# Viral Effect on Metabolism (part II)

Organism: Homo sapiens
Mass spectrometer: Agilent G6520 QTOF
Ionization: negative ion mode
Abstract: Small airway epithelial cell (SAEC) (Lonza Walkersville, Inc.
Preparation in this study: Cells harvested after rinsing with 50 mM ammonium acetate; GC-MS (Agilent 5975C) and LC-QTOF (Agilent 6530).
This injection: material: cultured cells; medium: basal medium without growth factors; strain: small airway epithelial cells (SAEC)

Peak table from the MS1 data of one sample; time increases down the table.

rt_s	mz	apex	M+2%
628	881.024	1.4e3	-
628	674.356	1.3e3	-
628	730.386	1.2e3	-
628	441.035	1.2e3	-
628	689.068	1.1e3	-
628	706.384	1.1e3	-
628	548.214	1.1e3	-
628	315.037	9.9e2	-
629	553.003	3.1e3	-
629	516.062	2.8e3	-
629	1030.012	2.3e3	-
629	592.994	2.2e3	-
629	354.014	2.0e3	-
629	277.087	1.8e3	-
629	421.008	1.3e3	-
629	729.407	1.2e3	-
629	433.080	1.1e3	-
629	674.985	1.1e3	-
629	745.420	1.0e3	-
629	716.399	9.9e2	-
630	518.184	2.1e3	-
630	374.044	1.7e3	-
630	330.986	1.5e3	-
630	359.083	1.5e3	-
630	676.923	1.1e3	-
630	749.974	1.1e3	-
630	525.005	1.0e3	-
631	547.211	3.2e3	-
631	190.009	3.1e3	-
631	279.060	2.6e3	-
631	644.007	1.9e3	-
631	578.026	1.7e3	-
631	658.968	1.3e3	-
631	185.994	1.2e3	-
631	377.973	1.2e3	-
631	695.017	1.1e3	-
631	501.989	1.1e3	-
631	607.374	1.1e3	-
631	754.435	1.1e3	-
631	275.099	1.0e3	-
632	295.973	2.4e3	-
632	422.994	2.2e3	-
632	272.012	2.0e3	-
632	580.346	1.8e3	-
632	199.170	1.2e3	-
632	465.050	1.2e3	-
632	788.894	1.2e3	-
632	616.953	1.2e3	-
632	480.006	1.2e3	-
632	754.427	1.0e3	-
633	314.022	3.4e3	-
633	660.948	2.2e3	-
633	682.931	1.9e3	-
633	354.121	1.5e3	-
633	528.958	1.3e3	-
633	383.049	1.2e3	-
633	367.115	1.2e3	-
633	634.922	1.2e3	-
633	493.990	1.2e3	-
633	722.923	1.2e3	-
633	478.169	1.1e3	-
633	390.121	1.0e3	-
634	337.984	2.3e3	-
634	592.981	1.7e3	-
634	580.342	1.7e3	-
634	419.987	1.6e3	-
634	258.051	1.4e3	-
634	401.936	1.3e3	-
634	246.003	1.2e3	-
634	464.983	1.0e3	-
634	526.969	9.9e2	-
634	384.954	9.9e2	-
635	469.025	2.4e3	-
635	574.988	2.4e3	-
635	342.087	2.4e3	-
635	361.945	2.2e3	-
635	614.975	1.9e3	-
635	563.321	1.8e3	39
635	337.044	1.4e3	-
635	254.963	1.4e3	-
635	467.913	1.2e3	-
635	365.266	1.1e3	-
635	359.088	1.0e3	-
636	598.952	2.1e3	-
636	556.940	2.1e3	-
636	175.163	1.3e3	-
636	353.946	1.2e3	-
637	195.085	3.5e3	-
637	249.030	1.8e3	-
637	118.970	1.1e3	-
638	362.971	1.6e3	-
638	564.865	1.3e3	-
639	277.025	1.8e3	-
639	302.947	1.7e3	-
639	371.076	1.6e3	-
639	638.944	1.5e3	-
639	544.975	1.1e3	-
639	317.027	1.1e3	-
640	280.975	3.5e3	-
640	340.988	1.7e3	-
640	386.938	1.4e3	-
640	194.061	1.1e3	-
640	512.981	1.0e3	-
640	192.068	9.9e2	-
641	143.021	2.3e3	-
641	498.896	1.8e3	-
641	492.897	1.4e3	-
641	580.909	1.3e3	-
641	556.808	1.2e3	-
641	324.950	1.1e3	-
641	494.969	1.1e3	-
642	540.909	2.5e3	-
642	304.934	2.0e3	-
642	271.084	1.9e3	-
642	178.057	1.7e3	-
642	435.948	1.4e3	-
642	407.015	1.2e3	-
642	616.961	1.2e3	-
642	121.030	1.2e3	-
642	59.085	1.1e3	-
642	274.057	1.0e3	-
643	339.043	2.0e3	-
643	300.989	1.8e3	-
643	516.855	1.5e3	-
643	419.037	1.3e3	-
643	224.022	1.1e3	-
643	388.023	1.0e3	-
643	616.949	1.0e3	-
643	146.046	1.0e3	-
643	322.887	9.9e2	-
644	329.986	2.3e3	-
644	177.985	1.9e3	-
644	354.859	1.6e3	-
644	306.026	1.5e3	-
644	271.947	1.2e3	-
644	337.035	1.1e3	-
644	365.256	1.0e3	-
645	540.819	2.4e3	-
645	222.933	2.0e3	-
645	130.993	1.7e3	-
645	572.920	1.2e3	-
645	253.023	1.2e3	-
645	211.064	1.1e3	-
645	488.928	1.1e3	-
645	908.054	1.0e3	-
646	562.800	2.5e3	-
646	411.988	2.0e3	-
646	382.988	2.0e3	-
646	277.089	1.5e3	-
646	362.972	1.4e3	-
646	594.818	9.9e2	-
647	444.973	1.5e3	-
647	353.943	1.4e3	-
647	512.834	1.4e3	-
647	614.976	1.4e3	-
647	408.905	1.2e3	-
647	493.982	1.0e3	-
648	718.760	2.3e3	-
648	230.985	2.2e3	-
648	337.233	2.1e3	-
648	253.216	1.9e3	-
648	238.958	1.5e3	-
648	652.792	1.5e3	-
648	956.975	1.4e3	-
648	365.263	1.3e3	-
648	432.875	1.3e3	-
648	311.168	1.3e3	-
648	605.997	1.1e3	-
648	113.022	1.1e3	-
648	548.949	1.0e3	-
649	302.948	1.9e3	-
649	668.765	1.4e3	-
649	640.780	1.1e3	-
649	156.989	1.1e3	-
650	258.986	2.4e3	-
650	127.001	1.8e3	-
650	346.018	1.2e3	-
650	946.665	1.2e3	-
650	244.908	1.2e3	-
650	288.894	1.1e3	-
650	430.972	1.1e3	-
651	218.986	2.3e3	-
651	482.871	2.1e3	-
651	180.952	2.1e3	-
651	347.886	1.9e3	-
651	458.828	1.4e3	-
651	402.896	1.1e3	-
652	380.980	1.4e3	-
652	970.681	1.4e3	-
652	450.832	1.3e3	-
652	1036.653	1.3e3	-
652	578.780	1.1e3	-
653	434.855	3.4e3	-
653	328.895	1.9e3	-
653	367.882	1.6e3	-
653	864.720	1.3e3	-
653	490.913	1.3e3	-
653	514.878	1.2e3	-
653	408.850	1.0e3	-
654	410.898	1.7e3	-
654	646.784	1.6e3	-
654	333.880	1.2e3	-
654	375.870	1.1e3	-
655	262.948	2.3e3	-
655	360.990	1.6e3	-
655	498.899	1.6e3	-
655	286.102	1.3e3	-
655	145.059	9.9e2	-
656	289.073	3.2e3	-
656	156.954	3.1e3	-
656	286.902	1.6e3	-
656	556.795	1.6e3	-
656	384.950	1.5e3	-
656	534.814	1.5e3	-
656	544.962	1.0e3	-
656	287.974	9.9e2	-
657	242.947	2.1e3	-
657	466.954	1.6e3	-
657	392.864	1.6e3	-
657	394.853	1.1e3	-
658	546.825	2.6e3	-
658	222.930	1.9e3	-
658	367.883	1.7e3	-
658	840.702	1.7e3	-
658	628.780	1.4e3	-
658	326.908	1.3e3	-
658	447.027	1.2e3	-
658	428.850	1.1e3	-
658	578.775	1.0e3	-
658	346.017	9.9e2	-
659	456.835	2.9e3	-
659	352.861	2.5e3	-
659	255.026	1.9e3	-
659	277.024	1.7e3	-
659	662.759	1.1e3	-
660	512.833	1.3e3	-
661	310.877	2.6e3	-
661	162.961	1.8e3	-
661	354.857	1.5e3	-
662	217.082	1.2e3	-
662	371.076	1.2e3	-
662	359.029	1.1e3	-
662	758.756	1.0e3	-
663	473.282	1.0e3	-
664	480.970	1.5e3	-
664	340.991	1.2e3	-
664	287.979	9.9e2	-
665	626.918	1.1e3	-
666	415.066	3.0e3	-
666	674.918	1.8e3	-
666	431.095	1.5e3	-
666	415.142	1.0e3	-
666	417.265	1.0e3	-
667	373.055	3.4e3	-
667	273.044	2.1e3	-
667	455.053	1.8e3	-
667	521.029	1.4e3	-
667	631.072	1.3e3	-
667	261.058	1.1e3	-
667	165.063	1.1e3	-
667	375.006	1.1e3	-
668	143.103	1.5e3	-
668	353.179	1.5e3	-
668	229.082	1.4e3	-
668	565.104	1.2e3	-
668	258.050	1.1e3	-
668	358.030	1.0e3	-
669	349.094	2.6e3	-
669	439.029	2.4e3	-
669	163.049	2.3e3	-
669	624.926	1.1e3	-
669	565.109	1.0e3	-
670	419.147	1.9e3	-
670	244.906	1.8e3	-
670	479.011	1.8e3	-
670	358.168	1.4e3	-
670	459.312	1.4e3	-
670	663.368	1.1e3	-
670	584.950	1.1e3	-
670	603.029	1.1e3	-
670	714.910	1.1e3	-
670	365.261	1.0e3	-
671	544.986	1.8e3	-
671	525.110	1.4e3	-
671	391.013	1.1e3	-
672	249.034	2.4e3	-
672	391.106	1.8e3	-
672	461.287	1.3e3	-
672	325.034	1.2e3	-
672	314.188	1.1e3	-
672	671.067	9.9e2	-
673	608.946	2.3e3	-
673	447.269	1.3e3	-
673	372.998	1.2e3	-
673	112.985	1.1e3	-
673	390.251	1.0e3	-
674	269.037	1.4e3	-
674	199.168	1.1e3	-
676	394.975	1.1e3	-
677	286.906	1.6e3	-
678	544.978	1.4e3	-
679	277.019	1.8e3	-
679	135.030	1.4e3	-
679	408.900	1.0e3	-
680	255.103	1.1e3	-
681	247.983	1.7e3	-
681	330.983	1.7e3	-
681	474.937	1.7e3	-
681	302.947	1.6e3	-
682	430.976	1.2e3	-
682	365.042	1.0e3	-
683	246.898	2.1e3	-
683	532.955	1.1e3	-
683	414.991	1.1e3	-
685	489.285	1.2e3	-
686	269.041	1.7e3	-
686	222.931	1.6e3	-
686	516.958	1.1e3	-
686	186.094	9.9e2	-
687	147.103	1.1e3	-
687	217.003	1.0e3	-
687	189.943	1.0e3	-
688	353.175	2.0e3	-
688	497.068	1.6e3	-
689	345.069	2.2e3	-
689	249.078	2.1e3	-
689	358.172	1.9e3	-
689	220.066	1.3e3	-
690	345.075	2.2e3	-
690	525.110	1.4e3	-
690	544.985	1.3e3	-
690	474.945	1.2e3	-
690	516.951	1.2e3	-
690	513.288	1.1e3	-
690	432.262	1.1e3	-
690	304.936	1.0e3	-
691	459.144	1.7e3	-
691	372.998	1.6e3	-
691	455.058	1.5e3	-
691	229.085	1.3e3	-
691	624.919	1.1e3	-
692	165.017	1.5e3	-
692	309.023	1.3e3	-
692	334.138	1.0e3	-
693	143.104	1.6e3	-
693	192.069	1.5e3	-
693	478.963	1.2e3	-
693	597.399	1.1e3	-
694	205.053	2.7e3	-
694	353.178	2.0e3	-
694	459.307	1.6e3	-
694	431.098	1.5e3	-
694	243.069	1.3e3	-
694	435.281	1.1e3	-
694	497.276	1.1e3	-
695	349.095	2.7e3	-
695	262.950	1.8e3	-
695	349.024	1.6e3	-
695	269.033	1.2e3	-
696	345.074	2.3e3	-
696	419.152	2.1e3	-
696	243.073	1.3e3	-
696	391.018	1.1e3	-
696	463.276	1.1e3	-
696	544.976	1.0e3	-
696	334.144	1.0e3	-
697	358.168	1.8e3	-
697	314.188	1.4e3	-
697	518.957	1.3e3	-
697	343.130	1.2e3	-
697	609.351	1.0e3	-
698	201.028	1.5e3	-
698	461.290	1.3e3	-
698	414.988	1.3e3	-
698	232.925	1.1e3	-
698	268.095	1.0e3	-
698	132.997	9.9e2	-
699	228.104	2.9e3	-
699	447.272	1.6e3	-
699	597.409	1.1e3	-
699	471.262	1.0e3	-
699	580.381	9.9e2	-
700	319.084	1.2e3	-
700	388.132	1.1e3	-
700	494.973	1.0e3	-
700	365.253	1.0e3	-
701	143.107	1.8e3	-
701	307.028	1.6e3	-
701	371.183	1.5e3	-
701	304.935	1.1e3	-
701	267.035	1.0e3	-
702	489.286	1.7e3	-
702	380.975	1.1e3	-
703	275.055	1.2e3	-
703	165.021	1.2e3	-
704	178.983	1.3e3	-
704	248.050	1.1e3	-
705	249.035	3.3e3	-
705	430.974	1.3e3	-
705	261.127	1.0e3	-
